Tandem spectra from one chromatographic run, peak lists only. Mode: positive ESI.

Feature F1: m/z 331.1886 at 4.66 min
mass  Abundance
225.0450  100
223.0650  83
207.0343  52
299.0638  43
276.1610  38
224.0670  32
195.0364  29
186.0306  28
191.0023  26
226.0460  24
300.0652  19
209.0138  19
291.1928  17
188.9717  16
206.9826  15
249.1898  13
223.0208  12
241.0222  11
133.0122  10
224.9927  10
227.0234  10
289.0419  9
177.0293  9
202.1084  9
114.9511  8
267.0127  8
284.9626  7
228.0202  7

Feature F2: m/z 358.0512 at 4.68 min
mass  Abundance
299.0646  100
324.9902  90
341.0215  66
300.0650  44
91.0591  34
342.0168  33
343.9947  31
342.9968  29
282.0511  27
283.0273  25
268.9903  22
281.0547  21
301.0627  19
178.9672  18
75.0405  17
285.0043  17
199.0827  17
265.0228  16
326.0118  16
123.0409  15
312.9440  14
282.0155  14
283.1136  14
270.9791  13
343.9340  13
210.9949  13
112.0866  13
250.9644  13

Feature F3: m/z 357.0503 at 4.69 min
mass  Abundance
341.0210  100
299.0622  84
324.9874  63
343.0042  62
91.0569  57
281.0514  36
300.0619  27
301.0650  24
250.9700  23
191.0032  21
297.0916  17
344.0032  17
97.0692  17
325.9991  16
357.0546  16
267.0013  16
282.0475  14
95.0849  14
207.0352  13
283.0297  13
209.0764  13
223.0612  12
249.9885  12
342.0242  11
138.0642  11
160.0809  11
222.9364  10
155.0727  10

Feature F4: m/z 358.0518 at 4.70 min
mass  Abundance
299.0663  100
300.0610  72
343.0055  60
301.0546  51
267.0030  48
281.0593  45
323.2385  30
265.0304  29
250.9822  28
341.0183  25
268.9839  24
155.0635  23
283.0346  23
123.0392  23
91.0548  21
342.0209  21
133.1117  21
193.0388  21
215.1532  20
324.9894  20
225.0046  20
207.0280  19
141.0544  19
320.0409  18
179.0528  18
314.9577  17
342.6530  17
228.0418  16

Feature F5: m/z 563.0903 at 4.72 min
mass  Abundance
563.0930  100
491.0687  4
129.1030  3
403.9937  3
269.0702  3
548.4870  2
561.2956  2
177.1078  2
328.9699  2
158.0694  2
390.1327  2
329.9708  2
148.9923  2
164.0703  2
560.1415  2
392.0126  2
97.0084  2
453.1729  2
487.2675  2
201.0960  2
342.1548  2
400.0452  2
99.0428  2
138.0702  2
267.1183  2
462.9517  2
130.9837  2
433.2817  2

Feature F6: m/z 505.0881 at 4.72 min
mass  Abundance
418.9961  100
400.9883  68
419.9963  32
420.9952  32
149.0456  30
384.9498  24
402.9648  24
147.0703  19
91.0580  17
344.9774  15
401.9933  15
202.1610  15
490.0609  14
207.0347  12
337.0785  12
404.9608  11
299.0641  11
491.0697  11
403.9956  10
385.9561  10
386.9500  10
346.9764  10
326.9638  9
167.0542  9
211.1498  7
341.9765  7
489.0565  7
239.1304  7

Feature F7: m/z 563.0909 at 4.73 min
mass  Abundance
563.0908  100
561.1285  4
482.3281  3
107.0878  3
400.9979  3
402.9837  3
211.0936  3
326.6619  3
215.1448  3
155.9833  3
180.0737  3
406.6771  3
441.2179  3
145.1081  3
188.9758  3
339.0084  3
411.2198  3
149.0576  2
197.1192  2
504.1742  2
125.0185  2
449.2452  2
211.9573  2
237.0495  2
276.0648  2
299.9407  2
405.2121  2
193.9998  2

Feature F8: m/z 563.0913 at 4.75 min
mass  Abundance
563.0906  100
115.0741  10
225.0581  7
137.0990  6
337.0758  6
131.0698  6
114.9508  6
131.0336  6
422.0098  6
95.0496  6
211.0918  6
238.0833  6
239.0868  6
166.0683  5
254.0522  5
281.0464  5
324.9309  5
491.1578  5
97.0647  5
251.0426  5
297.0321  5
349.1845  5
176.0741  5
245.0434  5
330.1743  5
405.1607  5
139.0065  5
200.0233  5

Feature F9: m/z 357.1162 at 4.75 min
mass  Abundance
299.0651  100
300.0611  41
265.0197  33
267.0020  31
355.1657  24
209.1193  21
300.9885  20
229.0036  18
281.0458  16
208.9963  16
133.0237  16
301.0650  15
310.1387  15
82.0735  14
129.0955  14
179.1885  14
113.0776  14
111.0458  13
308.1397  13
205.0195  13
297.0858  13
145.0866  13
149.0982  13
283.1119  13
121.0334  12
182.0882  12
97.0639  11
113.0598  11

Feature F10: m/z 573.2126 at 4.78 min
mass  Abundance
199.0238  100
112.0132  19
200.0273  19
123.0424  13
179.0688  10
467.1783  8
467.2143  8
123.0789  8
173.0882  7
397.1960  7
390.0164  6
85.0265  6
120.0860  5
271.1280  5
196.0953  5
225.1487  5
352.9761  5
96.0481  5
113.0180  5
223.0644  5
393.1972  5
124.9915  5
327.1883  5
395.1787  5
571.3082  5
191.7940  5
223.0112  5
224.1066  5

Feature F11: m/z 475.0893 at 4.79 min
mass  Abundance
475.0914  100
371.0464  6
137.0607  5
303.0252  4
97.0694  4
473.3607  4
405.1609  3
132.0838  3
156.0660  3
312.1599  3
123.0425  3
202.1586  3
237.1369  3
358.0335  3
383.2338  3
158.1581  3
211.9989  3
121.0894  3
337.0740  3
249.0985  2
203.0464  2
161.1266  2
253.1665  2
268.0246  2
271.0823  2
329.1576  2
268.9958  2
318.1284  2

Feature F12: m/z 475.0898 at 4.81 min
mass  Abundance
475.0907  100
172.1073  4
123.0437  4
371.0496  3
281.0006  3
361.0270  3
197.0806  3
371.1216  3
473.0618  2
105.0714  2
259.0182  2
95.0527  2
165.0917  2
216.1672  2
368.9552  2
256.1753  2
112.0489  2
131.0853  2
137.0617  2
133.1042  2
172.9932  2
399.1630  2
369.1822  2
231.0343  2
188.1426  2
331.6840  2
336.1965  2
387.1714  2

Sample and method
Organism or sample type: Eggerthella lenta
MS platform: maXis
Study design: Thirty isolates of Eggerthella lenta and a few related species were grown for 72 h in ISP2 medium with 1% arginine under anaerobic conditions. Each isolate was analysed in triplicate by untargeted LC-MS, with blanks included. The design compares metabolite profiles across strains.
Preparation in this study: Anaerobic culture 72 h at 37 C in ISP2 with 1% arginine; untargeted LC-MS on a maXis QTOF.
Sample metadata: medium: ISP2 with 1% arginine; method: maXis; setting: anaerobic, 37 C; strain: DSM2243DSMZ; time: 72 h
Dataset: UCSF E lenta cultures of 30 isolates
MassIVE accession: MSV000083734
